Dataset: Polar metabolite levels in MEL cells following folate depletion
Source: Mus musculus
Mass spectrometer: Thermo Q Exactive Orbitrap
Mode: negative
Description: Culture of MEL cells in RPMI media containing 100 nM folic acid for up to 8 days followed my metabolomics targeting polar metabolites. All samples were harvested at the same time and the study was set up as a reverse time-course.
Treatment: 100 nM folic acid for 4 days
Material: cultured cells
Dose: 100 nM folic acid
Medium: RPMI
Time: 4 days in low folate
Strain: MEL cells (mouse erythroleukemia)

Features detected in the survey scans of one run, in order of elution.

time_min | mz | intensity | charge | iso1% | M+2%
12.65 | 154.999 | 1.0e5 | - | - | -
12.65 | 191.091 | 7.8e4 | - | - | -
12.65 | 174.947 | 4.8e4 | - | - | -
12.65 | 168.013 | 4.5e4 | - | - | -
12.65 | 127.898 | 4.3e4 | - | - | -
12.65 | 94.977 | 3.8e4 | - | - | -
12.65 | 131.083 | 3.8e4 | - | - | -
12.65 | 114.937 | 3.5e4 | - | - | -
12.65 | 160.062 | 3.2e4 | - | - | -
12.65 | 144.031 | 3.1e4 | - | - | -
12.65 | 117.056 | 3.1e4 | - | - | -
12.65 | 260.968 | 2.6e4 | - | - | -
12.69 | 189.005 | 1.8e5 | - | - | -
12.69 | 429.022 | 6.7e4 | - | - | -
12.69 | 113.000 | 4.4e4 | - | - | -
12.69 | 234.984 | 3.4e4 | - | - | -
12.69 | 157.051 | 3.2e4 | - | - | -
12.69 | 233.155 | 2.9e4 | - | - | -
12.73 | 176.029 | 4.5e5 | - | - | -
12.73 | 247.010 | 4.0e5 | 1 | 8 | -
12.73 | 410.915 | 2.7e5 | 1 | 17 | 13
12.73 | 96.978 | 2.0e5 | - | - | -
12.73 | 211.002 | 1.5e5 | - | - | -
12.73 | 78.959 | 1.4e5 | - | - | -
12.73 | 105.936 | 1.1e5 | - | - | -
12.73 | 410.928 | 1.1e5 | - | - | -
12.73 | 422.089 | 9.5e4 | - | - | -
12.73 | 125.900 | 9.1e4 | - | - | -
12.73 | 278.999 | 7.0e4 | - | - | -
12.73 | 191.035 | 6.1e4 | - | - | -
12.73 | 175.033 | 5.5e4 | - | - | -
12.73 | 132.868 | 5.1e4 | - | - | -
12.73 | 72.993 | 4.4e4 | - | - | -
12.73 | 94.984 | 4.3e4 | - | - | -
12.73 | 385.064 | 4.2e4 | - | - | -
12.73 | 432.910 | 4.1e4 | - | - | -
12.73 | 193.969 | 2.6e4 | - | - | -
12.77 | 367.053 | 1.9e5 | - | - | -
12.77 | 175.032 | 4.1e4 | - | - | -
12.77 | 153.986 | 4.0e4 | - | - | -
12.77 | 252.054 | 3.2e4 | - | - | -
12.77 | 312.173 | 2.6e4 | - | - | -
12.77 | 312.951 | 2.5e4 | - | - | -
12.81 | 85.030 | 4.5e5 | 1 | 6 | -
12.81 | 229.013 | 1.2e5 | - | - | -
12.81 | 154.966 | 1.1e5 | - | - | -
12.81 | 73.030 | 6.4e4 | - | - | -
12.81 | 131.024 | 3.7e4 | - | - | -
12.81 | 175.062 | 3.6e4 | - | - | -
12.85 | 349.043 | 4.5e5 | 1 | 15 | -
12.85 | 87.009 | 2.9e5 | - | - | -
12.85 | 276.984 | 1.8e5 | - | - | -
12.85 | 354.962 | 7.6e4 | - | - | -
12.85 | 134.048 | 7.3e4 | - | - | -
12.85 | 125.900 | 6.2e4 | - | - | -
12.85 | 158.083 | 4.9e4 | - | - | -
12.85 | 390.950 | 4.4e4 | - | - | -
12.85 | 275.987 | 4.3e4 | - | - | -
12.85 | 94.978 | 4.1e4 | - | - | -
12.85 | 166.958 | 3.3e4 | - | - | -
12.85 | 173.082 | 2.7e4 | - | - | -
12.85 | 118.023 | 2.7e4 | - | - | -
12.85 | 187.062 | 2.5e4 | - | - | -
12.85 | 102.028 | 2.4e4 | - | - | -
12.89 | 177.029 | 7.3e4 | - | - | -
12.89 | 222.916 | 4.7e4 | - | - | -
12.89 | 228.933 | 3.6e4 | - | - | -
12.89 | 522.942 | 3.3e4 | - | - | -
12.89 | 368.057 | 3.2e4 | - | - | -
12.89 | 131.072 | 3.0e4 | - | - | -
12.89 | 424.954 | 2.4e4 | - | - | -
12.92 | 197.987 | 1.9e5 | - | - | -
12.92 | 338.050 | 1.2e5 | - | - | -
12.92 | 351.058 | 6.2e4 | - | - | -
12.92 | 336.900 | 4.5e4 | - | - | -
12.96 | 356.977 | 6.2e4 | - | - | -
12.96 | 326.044 | 5.6e4 | - | - | -
12.96 | 307.066 | 3.7e4 | - | - | -
12.96 | 253.003 | 3.7e4 | - | - | -
12.96 | 87.045 | 3.4e4 | - | - | -
12.96 | 219.052 | 3.4e4 | - | - | -
12.96 | 169.062 | 2.8e4 | - | - | -
12.96 | 137.941 | 2.7e4 | - | - | -
12.96 | 153.997 | 2.7e4 | - | - | -
13.00 | 312.009 | 5.7e4 | - | - | -
13.00 | 374.969 | 2.8e4 | - | - | -
13.00 | 138.971 | 2.5e4 | - | - | -
13.00 | 203.050 | 2.4e4 | - | - | -
13.03 | 524.984 | 2.7e5 | 1 | 13 | -
13.03 | 546.953 | 1.9e5 | 1 | 31 | -
13.03 | 272.973 | 9.8e4 | 2 | 33 | -
13.03 | 171.067 | 7.5e4 | - | - | -
13.03 | 185.083 | 3.5e4 | - | - | -
13.03 | 390.951 | 3.3e4 | - | - | -
13.03 | 191.093 | 2.8e4 | - | - | -
13.03 | 296.991 | 2.7e4 | - | - | -
13.03 | 204.999 | 2.5e4 | - | - | -
13.03 | 138.056 | 2.4e4 | - | - | -
13.05 | 116.983 | 4.1e5 | - | - | -
13.05 | 191.011 | 1.0e5 | - | - | -
13.05 | 296.883 | 4.8e4 | - | - | -
13.05 | 295.997 | 4.7e4 | - | - | -
13.05 | 261.988 | 4.4e4 | - | - | -
13.05 | 370.022 | 4.3e4 | - | - | -
13.05 | 534.469 | 4.3e4 | - | - | -
13.05 | 210.973 | 4.2e4 | - | - | -
13.05 | 191.032 | 4.0e4 | - | - | -
13.05 | 164.984 | 3.5e4 | - | - | -
13.05 | 166.015 | 3.1e4 | - | - | -
13.05 | 572.485 | 3.1e4 | - | - | -
13.05 | 221.083 | 2.9e4 | - | - | -
13.05 | 573.926 | 2.7e4 | - | - | -
13.05 | 278.003 | 2.7e4 | - | - | -
13.05 | 231.015 | 2.6e4 | - | - | -
13.05 | 249.026 | 2.4e4 | - | - | -
13.08 | 125.900 | 5.8e4 | - | - | -
13.08 | 176.936 | 5.5e4 | - | - | -
13.08 | 601.012 | 4.2e4 | - | - | -
13.08 | 277.057 | 3.3e4 | - | - | -
13.08 | 323.030 | 3.2e4 | - | - | -
13.08 | 376.101 | 3.2e4 | - | - | -
13.08 | 136.965 | 3.2e4 | - | - | -
13.08 | 153.031 | 2.7e4 | - | - | -
13.10 | 110.025 | 2.9e5 | - | - | -
13.10 | 78.959 | 2.2e5 | - | - | -
13.10 | 532.969 | 1.9e5 | 2 | 43 | -
13.10 | 544.455 | 7.7e4 | - | - | -
13.10 | 134.048 | 7.4e4 | - | - | -
13.10 | 289.011 | 6.6e4 | - | - | -
13.10 | 463.988 | 5.9e4 | 1 | 32 | -
13.10 | 118.999 | 3.3e4 | - | - | -
13.10 | 158.926 | 2.9e4 | - | - | -
13.13 | 559.933 | 2.4e5 | 1 | 15 | -
13.13 | 565.936 | 1.9e5 | 1 | 34 | 19
13.13 | 581.914 | 9.7e4 | - | - | -
13.13 | 551.944 | 6.5e4 | 2 | 35 | -
13.13 | 562.934 | 6.2e4 | - | - | -
13.13 | 554.948 | 5.3e4 | 2 | 47 | -
13.13 | 279.462 | 5.2e4 | - | - | -
13.13 | 540.958 | 4.4e4 | - | - | -
13.13 | 641.933 | 4.4e4 | - | - | -
13.13 | 260.489 | 3.9e4 | - | - | -
13.13 | 154.976 | 3.4e4 | - | - | -
13.13 | 603.896 | 3.2e4 | - | - | -
13.13 | 207.015 | 2.4e4 | - | - | -
13.15 | 272.472 | 2.6e5 | - | - | -
13.15 | 362.052 | 2.1e5 | 1 | 14 | -
13.15 | 220.505 | 1.6e5 | - | - | -
13.15 | 244.047 | 9.6e4 | - | - | -
13.15 | 561.492 | 3.6e4 | - | - | -
13.15 | 231.490 | 3.0e4 | - | - | -
13.15 | 326.189 | 2.9e4 | - | - | -
13.18 | 117.020 | 3.4e5 | - | - | -
13.18 | 587.918 | 4.4e4 | - | - | -
13.18 | 256.903 | 4.4e4 | - | - | -
13.18 | 141.020 | 2.5e4 | - | - | -
13.20 | 116.983 | 5.0e5 | - | - | -
13.20 | 158.994 | 4.7e4 | - | - | -
13.20 | 259.047 | 3.6e4 | - | - | -
13.20 | 72.970 | 3.6e4 | - | - | -
13.20 | 323.063 | 3.4e4 | - | - | -
13.20 | 509.503 | 2.5e4 | - | - | -
13.20 | 240.054 | 2.5e4 | - | - | -
13.23 | 383.048 | 3.2e4 | - | - | -
13.23 | 498.511 | 3.1e4 | - | - | -
13.23 | 185.112 | 2.9e4 | - | - | -
13.23 | 257.968 | 2.6e4 | - | - | -
13.25 | 386.930 | 5.2e4 | - | - | -
13.25 | 170.998 | 5.0e4 | - | - | -
13.28 | 174.017 | 3.4e5 | - | - | -
13.28 | 475.050 | 1.1e5 | - | - | -
13.28 | 361.043 | 9.7e4 | - | - | -
13.28 | 234.873 | 3.1e4 | - | - | -
13.28 | 497.032 | 3.0e4 | - | - | -
13.28 | 238.871 | 2.9e4 | - | - | -
13.30 | 125.900 | 6.2e4 | - | - | -
13.30 | 497.974 | 5.3e4 | - | - | -
13.33 | 115.040 | 6.5e4 | - | - | -
13.33 | 237.872 | 3.2e4 | - | - | -
13.35 | 105.020 | 2.8e5 | - | - | -
13.35 | 134.048 | 5.8e4 | - | - | -
13.35 | 259.468 | 4.9e4 | - | - | -
13.35 | 179.057 | 3.4e4 | - | - | -
13.35 | 519.943 | 2.4e4 | - | - | -
13.38 | 136.965 | 2.8e5 | - | - | -
13.38 | 240.872 | 4.1e4 | - | - | -
13.38 | 312.997 | 3.9e4 | - | - | -
13.38 | 314.909 | 3.2e4 | - | - | -
13.38 | 336.879 | 3.1e4 | - | - | -
13.38 | 175.017 | 2.9e4 | - | - | -
13.38 | 155.072 | 2.8e4 | - | - | -
13.43 | 90.972 | 4.1e5 | - | - | -
13.43 | 351.058 | 6.0e4 | - | - | -
13.43 | 134.047 | 5.2e4 | - | - | -
13.45 | 125.900 | 6.0e4 | - | - | -
13.48 | 366.516 | 2.9e4 | - | - | -
13.50 | 95.980 | 2.3e5 | - | - | -
13.50 | 175.019 | 2.9e4 | - | - | -
13.53 | 122.968 | 1.6e5 | - | - | -
13.53 | 226.997 | 1.3e5 | - | - | -
13.53 | 142.999 | 1.0e5 | - | - | -
13.53 | 175.033 | 4.4e4 | - | - | -
13.53 | 288.950 | 4.1e4 | - | - | -
13.53 | 244.907 | 3.1e4 | - | - | -
13.55 | 377.501 | 2.9e4 | - | - | -
13.60 | 347.027 | 1.2e5 | 1 | 14 | -
13.63 | 96.978 | 1.6e5 | - | - | -
13.63 | 125.900 | 7.8e4 | - | - | -
13.63 | 78.959 | 5.4e4 | - | - | -
13.63 | 276.933 | 5.2e4 | - | - | -
13.63 | 94.978 | 3.3e4 | - | - | -
13.65 | 110.025 | 2.7e5 | - | - | -
13.65 | 132.868 | 1.5e5 | - | - | -
13.65 | 144.976 | 1.4e5 | - | - | -
13.68 | 134.048 | 6.1e4 | - | - | -
13.68 | 136.864 | 4.2e4 | - | - | -
13.70 | 94.993 | 2.5e5 | - | - | -
13.70 | 134.865 | 8.6e4 | - | - | -
13.70 | 537.980 | 6.9e4 | - | - | -
13.70 | 306.168 | 3.8e4 | - | - | -
13.70 | 559.951 | 3.1e4 | - | - | -
13.75 | 153.113 | 1.9e5 | - | - | -
13.75 | 145.099 | 1.3e5 | 1 | 8 | -
13.75 | 279.471 | 7.8e4 | 2 | 21 | -
13.78 | 125.901 | 7.5e4 | - | - | -
13.80 | 127.004 | 1.6e5 | - | - | -
13.80 | 258.922 | 9.3e4 | - | - | -
13.80 | 298.915 | 6.1e4 | - | - | -
13.80 | 134.048 | 5.3e4 | - | - | -
13.80 | 114.936 | 3.4e4 | - | - | -
13.83 | 282.253 | 2.4e4 | - | - | -
13.85 | 209.010 | 7.9e4 | - | - | -
13.88 | 238.021 | 4.9e4 | - | - | -
13.88 | 107.934 | 4.5e4 | - | - | -
13.88 | 228.994 | 3.7e4 | - | - | -
13.88 | 136.965 | 2.8e4 | - | - | -
13.88 | 301.033 | 2.6e4 | - | - | -
13.88 | 206.951 | 2.5e4 | - | - | -
13.90 | 516.969 | 6.1e4 | - | - | -
13.90 | 222.916 | 6.0e4 | - | - | -
13.92 | 204.914 | 5.7e4 | - | - | -
13.95 | 228.933 | 6.5e4 | - | - | -
13.95 | 134.048 | 5.4e4 | - | - | -
13.95 | 538.937 | 3.8e4 | - | - | -
13.95 | 246.931 | 2.5e4 | - | - | -
13.97 | 188.940 | 1.1e5 | - | - | -
13.97 | 320.897 | 4.0e4 | - | - | -
13.97 | 163.062 | 3.5e4 | - | - | -
14.00 | 95.980 | 2.4e5 | - | - | -
14.00 | 162.961 | 3.2e4 | - | - | -
14.00 | 288.476 | 3.1e4 | - | - | -
14.02 | 555.992 | 3.4e4 | - | - | -
14.02 | 139.027 | 2.5e4 | - | - | -
14.05 | 208.935 | 7.4e4 | - | - | -
14.05 | 125.900 | 6.4e4 | - | - | -
14.07 | 242.962 | 3.2e4 | - | - | -
14.10 | 207.013 | 2.9e4 | - | - | -
14.10 | 262.908 | 2.8e4 | - | - | -
14.15 | 289.021 | 4.4e5 | 1 | 12 | -
14.17 | 96.970 | 5.5e5 | - | - | -
14.17 | 254.016 | 3.8e5 | 1 | 8 | -
14.17 | 198.955 | 1.6e5 | - | - | -
14.17 | 173.095 | 4.7e4 | - | - | -
14.17 | 239.141 | 4.5e4 | - | - | -
14.17 | 138.988 | 4.2e4 | - | - | -
14.17 | 148.034 | 3.6e4 | - | - | -
14.17 | 238.128 | 2.5e4 | - | - | -
14.20 | 251.016 | 6.5e4 | - | - | -
14.20 | 175.017 | 4.1e4 | - | - | -
14.20 | 197.959 | 4.0e4 | - | - | -
14.20 | 335.027 | 3.2e4 | - | - | -
14.20 | 309.173 | 3.2e4 | - | - | -
14.20 | 310.903 | 3.1e4 | - | - | -
14.20 | 114.936 | 2.6e4 | - | - | -
14.22 | 163.025 | 4.8e4 | - | - | -
14.22 | 190.036 | 4.6e4 | - | - | -
14.22 | 127.015 | 2.4e4 | - | - | -
14.22 | 237.078 | 2.4e4 | - | - | -
14.25 | 90.972 | 4.2e5 | - | - | -
14.25 | 95.980 | 2.4e5 | - | - | -
14.25 | 96.978 | 1.7e5 | - | - | -
14.25 | 156.078 | 1.4e5 | - | - | -
14.25 | 236.005 | 1.2e5 | - | - | -
14.25 | 301.052 | 6.2e4 | - | - | -
14.25 | 279.070 | 5.1e4 | - | - | -
14.25 | 295.035 | 4.3e4 | - | - | -
14.25 | 235.171 | 3.2e4 | - | - | -
14.27 | 117.020 | 3.5e5 | - | - | -
14.27 | 99.009 | 2.7e5 | - | - | -
14.27 | 154.948 | 1.8e5 | - | - | -
14.27 | 173.958 | 1.4e5 | - | - | -
14.27 | 213.085 | 8.5e4 | - | - | -
14.27 | 125.900 | 5.8e4 | - | - | -
14.27 | 127.040 | 4.9e4 | - | - | -
14.27 | 271.082 | 4.1e4 | - | - | -
14.27 | 156.067 | 4.0e4 | - | - | -
14.27 | 211.098 | 3.4e4 | - | - | -
14.27 | 293.064 | 3.3e4 | - | - | -
14.27 | 347.071 | 2.7e4 | - | - | -
14.29 | 232.925 | 1.6e5 | - | - | -
14.29 | 134.048 | 7.0e4 | - | - | -
14.29 | 253.078 | 3.9e4 | - | - | -
14.29 | 385.163 | 3.8e4 | - | - | -
14.29 | 531.337 | 3.2e4 | - | - | -
14.29 | 242.177 | 2.5e4 | - | - | -
14.32 | 156.078 | 1.8e5 | 1 | 8 | -
14.32 | 521.329 | 1.6e5 | 1 | 24 | -
14.32 | 391.181 | 9.3e4 | 1 | 17 | -
14.32 | 294.180 | 8.7e4 | - | - | -
14.32 | 556.976 | 8.6e4 | - | - | -
14.32 | 125.900 | 5.5e4 | - | - | -
14.32 | 257.087 | 5.4e4 | - | - | -
14.32 | 578.944 | 3.8e4 | - | - | -
14.32 | 251.053 | 3.6e4 | - | - | -
14.32 | 485.027 | 2.9e4 | - | - | -
14.34 | 111.009 | 4.2e5 | - | - | -
14.34 | 347.217 | 3.6e5 | 1 | 14 | -
14.34 | 229.063 | 1.5e5 | - | - | -
14.34 | 178.060 | 1.1e5 | - | - | -
14.34 | 288.968 | 8.6e4 | 2 | 26 | -
14.34 | 258.083 | 8.3e4 | - | - | -
14.34 | 251.095 | 6.0e4 | - | - | -
14.34 | 565.296 | 5.7e4 | - | - | -
14.34 | 127.999 | 4.0e4 | - | - | -
14.34 | 385.175 | 3.7e4 | - | - | -
14.34 | 132.031 | 3.4e4 | - | - | -
14.34 | 317.026 | 3.1e4 | - | - | -
14.34 | 373.068 | 3.0e4 | - | - | -
14.34 | 177.041 | 2.9e4 | - | - | -
14.34 | 325.167 | 2.6e4 | - | - | -
14.34 | 475.164 | 2.4e4 | - | - | -
14.37 | 138.094 | 8.8e4 | - | - | -
14.37 | 182.110 | 7.3e4 | - | - | -
14.37 | 543.311 | 4.1e4 | - | - | -
14.37 | 695.445 | 3.4e4 | - | - | -
14.37 | 174.963 | 3.0e4 | - | - | -
14.37 | 277.145 | 2.9e4 | - | - | -
14.37 | 163.113 | 2.8e4 | - | - | -
14.39 | 135.030 | 2.7e5 | - | - | -
14.39 | 105.020 | 2.6e5 | - | - | -
14.39 | 174.102 | 2.4e5 | 1 | 6 | -
14.39 | 235.079 | 1.7e5 | - | - | -
14.39 | 379.208 | 8.5e4 | - | - | -
14.39 | 205.095 | 7.4e4 | - | - | -
14.39 | 196.090 | 5.9e4 | - | - | -
14.39 | 357.226 | 5.7e4 | - | - | -
14.39 | 208.986 | 3.0e4 | - | - | -
14.39 | 173.117 | 2.8e4 | - | - | -
14.39 | 173.029 | 2.8e4 | - | - | -
14.39 | 221.155 | 2.8e4 | - | - | -
14.39 | 407.051 | 2.7e4 | - | - | -
14.39 | 231.064 | 2.6e4 | - | - | -
14.39 | 407.146 | 2.5e4 | - | - | -
14.39 | 391.169 | 2.4e4 | - | - | -
14.42 | 505.979 | 1.1e5 | - | - | -
14.42 | 252.486 | 8.8e4 | - | - | -
14.42 | 211.061 | 7.9e4 | - | - | -
14.42 | 154.063 | 3.2e4 | - | - | -
14.42 | 235.122 | 2.8e4 | - | - | -
14.42 | 144.031 | 2.7e4 | - | - | -
14.44 | 293.177 | 4.0e5 | - | - | -
14.44 | 134.048 | 6.6e4 | - | - | -
14.44 | 188.021 | 3.3e4 | - | - | -
14.44 | 173.046 | 3.3e4 | - | - | -
14.47 | 174.955 | 1.0e5 | - | - | -
14.47 | 537.979 | 5.1e4 | - | - | -
14.49 | 169.099 | 5.8e4 | - | - | -
14.49 | 175.018 | 3.4e4 | - | - | -
14.49 | 233.925 | 2.9e4 | - | - | -
14.49 | 281.152 | 2.8e4 | - | - | -
14.51 | 105.020 | 2.4e5 | - | - | -
14.51 | 359.982 | 3.0e4 | - | - | -
14.51 | 279.471 | 2.8e4 | - | - | -
14.51 | 559.951 | 2.7e4 | - | - | -
14.54 | 134.048 | 6.3e4 | - | - | -
14.59 | 90.972 | 4.0e5 | - | - | -
14.59 | 347.027 | 5.8e4 | - | - | -
14.59 | 125.900 | 3.8e4 | - | - | -
14.59 | 159.067 | 2.8e4 | - | - | -
14.61 | 235.954 | 3.0e5 | - | - | -
14.61 | 313.932 | 1.4e5 | - | - | -
14.61 | 237.951 | 2.5e4 | - | - | -
14.64 | 210.932 | 3.0e4 | - | - | -
14.66 | 134.047 | 4.5e4 | - | - | -
14.69 | 94.993 | 3.1e5 | - | - | -
14.74 | 105.020 | 2.3e5 | 1 | 5 | -
14.76 | 220.937 | 3.9e4 | - | - | -
14.79 | 257.925 | 3.2e4 | - | - | -
14.81 | 110.025 | 2.6e5 | - | - | -
14.81 | 320.897 | 4.8e4 | - | - | -
14.81 | 367.053 | 3.2e4 | - | - | -
14.84 | 90.972 | 3.8e5 | - | - | -
14.89 | 134.048 | 5.0e4 | - | - | -
14.91 | 96.970 | 4.2e5 | - | - | -
14.91 | 196.904 | 3.5e4 | - | - | -
14.96 | 90.972 | 3.9e5 | - | - | -
14.96 | 272.884 | 2.0e5 | - | - | -
14.96 | 195.906 | 1.3e5 | - | - | -
14.96 | 125.901 | 3.4e4 | - | - | -
14.99 | 116.929 | 4.2e5 | - | - | -
